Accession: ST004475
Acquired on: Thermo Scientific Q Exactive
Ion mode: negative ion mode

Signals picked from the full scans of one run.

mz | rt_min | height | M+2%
879.545 | 5.82 | 9.1e5 | -
304.855 | 5.82 | 8.0e5 | -
222.915 | 5.82 | 7.7e5 | -
386.787 | 5.82 | 5.4e5 | -
881.049 | 5.82 | 5.1e5 | -
280.978 | 5.82 | 3.8e5 | -
387.026 | 5.83 | 1.9e8 | -
471.033 | 5.83 | 2.9e6 | -
838.042 | 5.83 | 2.5e6 | -
305.193 | 5.83 | 2.0e6 | -
223.126 | 5.83 | 1.7e6 | -
635.040 | 5.83 | 1.6e6 | -
387.269 | 5.83 | 1.4e6 | -
291.008 | 5.83 | 1.2e6 | -
373.010 | 5.83 | 9.1e5 | -
715.540 | 5.83 | 8.5e5 | -
469.353 | 5.83 | 7.4e5 | -
768.021 | 5.83 | 7.1e5 | -
551.445 | 5.83 | 4.3e5 | -
124.002 | 5.83 | 3.9e5 | -
551.032 | 5.84 | 6.9e7 | -
633.035 | 5.84 | 4.2e7 | -
715.038 | 5.84 | 3.0e7 | -
306.026 | 5.84 | 2.1e7 | -
797.041 | 5.84 | 1.4e7 | -
961.046 | 5.84 | 4.0e6 | 7
756.040 | 5.84 | 2.2e6 | -
797.543 | 5.84 | 1.2e6 | -
961.548 | 5.84 | 8.2e5 | -
455.014 | 5.84 | 6.0e5 | -
838.544 | 5.86 | 1.2e6 | -
674.037 | 5.86 | 8.4e5 | -
141.017 | 5.87 | 8.6e8 | 1
305.023 | 5.87 | 2.4e8 | -
223.020 | 5.87 | 1.8e8 | -
469.029 | 5.87 | 1.1e8 | -
388.029 | 5.87 | 2.1e7 | 2
879.044 | 5.87 | 8.3e6 | -
634.039 | 5.87 | 7.0e6 | -
716.042 | 5.87 | 5.6e6 | -
